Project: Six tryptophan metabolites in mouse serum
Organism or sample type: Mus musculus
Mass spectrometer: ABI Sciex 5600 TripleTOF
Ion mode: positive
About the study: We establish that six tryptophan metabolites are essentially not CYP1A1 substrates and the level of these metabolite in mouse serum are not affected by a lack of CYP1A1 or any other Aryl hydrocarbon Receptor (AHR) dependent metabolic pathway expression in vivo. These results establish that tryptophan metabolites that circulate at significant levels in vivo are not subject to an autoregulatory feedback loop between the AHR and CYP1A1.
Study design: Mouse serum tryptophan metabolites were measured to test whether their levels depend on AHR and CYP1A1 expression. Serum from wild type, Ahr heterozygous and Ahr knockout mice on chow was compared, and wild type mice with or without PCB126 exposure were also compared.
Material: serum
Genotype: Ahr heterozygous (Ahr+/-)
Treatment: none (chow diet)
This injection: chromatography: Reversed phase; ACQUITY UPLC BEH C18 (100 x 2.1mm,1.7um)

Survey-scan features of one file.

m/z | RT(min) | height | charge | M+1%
172.956 | 0.82 | 4.9e1 | - | -
68.012 | 0.87 | 1.1e3 | - | -
146.165 | 0.91 | 9.6e2 | - | -
85.027 | 1.12 | 1.5e3 | - | -
126.022 | 1.12 | 1.4e3 | - | -
127.039 | 1.12 | 1.3e3 | - | -
145.050 | 1.12 | 1.0e3 | - | -
305.146 | 1.17 | 9.2e2 | - | -
175.107 | 1.17 | 7.5e2 | - | -
178.992 | 1.25 | 1.1e3 | - | -
68.012 | 1.25 | 8.3e2 | - | -
157.010 | 1.25 | 5.9e2 | - | -
397.133 | 1.30 | 1.8e3 | - | -
267.059 | 1.30 | 9.5e2 | - | -
219.098 | 1.30 | 6.9e2 | - | -
189.123 | 1.30 | 6.0e2 | - | -
155.041 | 1.30 | 5.6e2 | - | -
270.959 | 1.30 | 5.3e2 | - | -
130.085 | 1.34 | 1.8e3 | - | -
157.035 | 1.34 | 7.9e2 | - | -
403.009 | 1.34 | 6.6e2 | - | -
211.068 | 1.34 | 5.3e2 | - | -
55.054 | 1.34 | 3.2e2 | - | -
236.997 | 1.38 | 1.6e3 | - | -
101.002 | 1.38 | 1.5e3 | - | -
62.989 | 1.38 | 1.1e3 | - | -
427.009 | 1.38 | 9.2e2 | - | -
247.514 | 1.38 | 8.0e2 | - | -
246.927 | 1.38 | 8.0e2 | - | -
176.128 | 1.38 | 5.8e2 | - | -
65.993 | 1.38 | 5.6e2 | - | -
330.077 | 1.43 | 9.5e2 | - | -
323.001 | 1.43 | 8.3e2 | - | -
139.049 | 1.47 | 6.4e2 | - | -
132.074 | 1.47 | 3.2e2 | - | -
84.081 | 1.47 | 2.2e2 | - | -
170.038 | 1.51 | 7.7e2 | - | -
426.013 | 1.51 | 5.2e2 | - | -
205.986 | 1.56 | 1.7e3 | - | -
234.988 | 1.56 | 1.4e3 | - | -
324.014 | 1.56 | 1.2e3 | - | -
135.002 | 1.56 | 3.9e2 | - | -
185.985 | 1.56 | 3.2e2 | - | -
159.027 | 1.60 | 1.7e3 | - | -
382.017 | 1.60 | 9.4e2 | - | -
466.109 | 1.60 | 6.0e2 | - | -
53.013 | 1.60 | 4.8e2 | - | -
98.984 | 1.60 | 4.3e2 | - | -
102.055 | 1.60 | 3.6e2 | - | -
113.020 | 1.60 | 2.7e2 | - | -
302.119 | 1.64 | 1.3e3 | - | -
104.052 | 1.64 | 9.0e2 | - | -
139.001 | 1.64 | 6.2e2 | - | -
129.018 | 1.64 | 5.0e2 | - | -
172.039 | 1.64 | 3.6e2 | - | -
84.044 | 1.73 | 8.0e2 | - | -
162.112 | 1.73 | 7.1e2 | - | -
470.101 | 1.81 | 7.2e2 | - | -
388.943 | 1.81 | 2.7e2 | - | -
162.997 | 1.86 | 1.5e3 | - | -
469.136 | 1.86 | 1.0e3 | - | -
327.078 | 1.86 | 4.6e2 | - | -
335.126 | 1.86 | 3.0e2 | - | -
162.075 | 1.86 | 2.5e2 | - | -
230.097 | 1.90 | 2.2e2 | - | -
495.138 | 1.94 | 1.1e3 | - | -
328.098 | 1.94 | 1.4e2 | - | -
241.154 | 1.99 | 5.9e2 | - | -
108.081 | 1.99 | 4.7e2 | - | -
97.028 | 1.99 | 1.1e2 | - | -
141.958 | 2.03 | 1.1e3 | - | -
231.084 | 2.03 | 1.1e3 | - | -
404.174 | 2.03 | 6.5e2 | - | -
169.059 | 2.03 | 3.0e2 | - | -
323.008 | 2.03 | 2.5e2 | - | -
190.964 | 2.03 | 1.3e2 | - | -
270.967 | 2.03 | 1.3e2 | - | -
128.950 | 2.03 | 1.1e2 | - | -
140.068 | 2.07 | 4.6e2 | - | -
154.048 | 2.07 | 2.9e2 | - | -
55.006 | 2.07 | 1.6e2 | - | -
408.094 | 2.12 | 6.6e2 | - | -
113.034 | 2.12 | 6.2e2 | - | -
477.071 | 2.12 | 2.3e2 | - | -
175.975 | 2.12 | 2.0e2 | - | -
56.011 | 2.12 | 1.6e2 | - | -
180.102 | 2.12 | 9.6e1 | - | -
69.070 | 2.16 | 1.0e3 | - | -
127.036 | 2.16 | 7.4e2 | - | -
204.979 | 2.16 | 5.1e2 | - | -
420.154 | 2.16 | 4.8e2 | - | -
360.989 | 2.16 | 4.8e2 | - | -
393.108 | 2.16 | 4.3e2 | - | -
302.095 | 2.16 | 3.1e2 | - | -
265.022 | 2.16 | 2.7e2 | - | -
457.093 | 2.16 | 1.7e2 | - | -
85.830 | 2.16 | 1.6e2 | - | -
325.038 | 2.16 | 1.5e2 | - | -
372.106 | 2.16 | 1.2e2 | - | -
520.120 | 2.16 | 1.1e2 | - | -
142.938 | 2.16 | 1.1e2 | - | -
62.865 | 2.16 | 7.6e1 | - | -
428.080 | 2.20 | 9.9e2 | - | -
443.127 | 2.20 | 5.7e2 | - | -
194.950 | 2.20 | 2.9e2 | - | -
326.087 | 2.20 | 2.2e2 | - | -
256.941 | 2.20 | 1.7e2 | - | -
123.043 | 2.20 | 5.9e1 | - | -
175.047 | 2.25 | 1.9e3 | - | -
97.968 | 2.25 | 4.9e2 | - | -
86.060 | 2.29 | 1.4e3 | - | -
203.971 | 2.33 | 3.5e2 | - | -
128.070 | 2.38 | 1.6e3 | - | -
109.076 | 2.38 | 6.6e2 | - | -
176.065 | 2.38 | 5.0e2 | - | -
484.112 | 2.38 | 1.8e2 | - | -
115.008 | 2.38 | 1.2e2 | - | -
53.845 | 2.38 | 8.2e1 | - | -
135.449 | 2.42 | 3.8e2 | - | -
163.076 | 2.42 | 3.3e2 | - | -
145.955 | 2.42 | 2.6e2 | - | -
236.940 | 2.42 | 2.5e2 | - | -
279.091 | 2.42 | 1.8e2 | - | -
258.886 | 2.42 | 1.3e2 | - | -
121.064 | 2.42 | 1.2e2 | - | -
297.051 | 2.46 | 4.1e2 | - | -
191.081 | 2.46 | 4.0e2 | - | -
131.930 | 2.46 | 3.5e2 | - | -
208.942 | 2.46 | 3.4e2 | - | -
339.175 | 2.46 | 2.8e2 | - | -
98.961 | 2.46 | 1.8e2 | - | -
332.958 | 2.46 | 1.6e2 | - | -
128.951 | 2.46 | 1.5e2 | - | -
55.934 | 2.46 | 1.5e2 | - | -
166.050 | 2.46 | 1.4e2 | - | -
351.182 | 2.51 | 7.9e2 | - | -
175.084 | 2.51 | 4.4e2 | - | -
371.101 | 2.51 | 3.8e2 | - | -
280.994 | 2.51 | 3.5e2 | - | -
195.912 | 2.51 | 2.6e2 | - | -
237.086 | 2.51 | 2.3e2 | - | -
143.957 | 2.51 | 2.2e2 | - | -
72.937 | 2.51 | 2.1e2 | - | -
131.968 | 2.51 | 1.9e2 | - | -
110.009 | 2.51 | 1.4e2 | - | -
84.959 | 2.51 | 1.2e2 | - | -
113.106 | 2.55 | 2.5e2 | - | -
156.964 | 2.55 | 1.9e2 | - | -
310.850 | 2.55 | 1.9e2 | - | -
89.939 | 2.55 | 1.6e2 | - | -
133.926 | 2.55 | 1.0e2 | - | -
56.942 | 2.55 | 7.3e1 | - | -
185.091 | 2.59 | 2.6e2 | - | -
143.081 | 2.59 | 5.2e1 | - | -
169.046 | 2.64 | 1.2e2 | - | -
190.932 | 2.64 | 1.1e2 | - | -
173.077 | 2.64 | 8.6e1 | - | -
364.116 | 2.68 | 4.2e2 | - | -
59.049 | 2.68 | 1.8e2 | - | -
323.003 | 2.68 | 9.4e1 | - | -
217.105 | 2.68 | 7.6e1 | - | -
80.048 | 2.68 | 5.1e1 | - | -
75.026 | 2.76 | 7.3e2 | - | -
204.980 | 2.76 | 4.6e2 | - | -
149.019 | 2.76 | 3.1e2 | - | -
203.080 | 2.76 | 2.9e2 | - | -
194.117 | 2.81 | 6.6e2 | - | -
204.123 | 2.81 | 5.8e2 | - | -
407.122 | 2.81 | 2.6e2 | - | -
313.083 | 2.85 | 1.2e3 | - | -
191.082 | 2.85 | 1.1e3 | - | -
308.086 | 2.85 | 8.8e2 | - | -
613.157 | 2.85 | 6.8e2 | 1 | 37
484.114 | 2.85 | 5.4e2 | - | -
321.083 | 2.85 | 4.0e2 | - | -
301.139 | 2.85 | 3.5e2 | - | -
368.147 | 2.85 | 2.7e2 | - | -
413.265 | 2.85 | 2.2e2 | - | -
427.096 | 2.85 | 2.2e2 | - | -
347.066 | 2.85 | 2.1e2 | - | -
332.146 | 2.85 | 1.9e2 | - | -
332.096 | 2.85 | 1.6e2 | - | -
388.114 | 2.85 | 1.6e2 | - | -
392.288 | 2.85 | 1.3e2 | - | -
159.065 | 2.85 | 1.3e2 | - | -
436.088 | 2.85 | 1.1e2 | - | -
275.162 | 2.85 | 1.1e2 | - | -
328.087 | 2.89 | 7.9e2 | 2 | 54
656.166 | 2.89 | 5.8e2 | - | -
144.065 | 2.89 | 5.5e2 | - | -
203.970 | 2.89 | 4.3e2 | - | -
358.202 | 2.89 | 1.9e2 | - | -
180.101 | 2.89 | 1.7e2 | - | -
330.074 | 2.89 | 1.3e2 | - | -
340.159 | 2.94 | 1.1e3 | - | -
297.105 | 2.94 | 7.1e2 | - | -
249.181 | 2.94 | 1.1e2 | - | -
235.171 | 2.94 | 1.0e2 | - | -
354.129 | 2.98 | 9.0e2 | - | -
116.070 | 2.98 | 1.8e2 | - | -
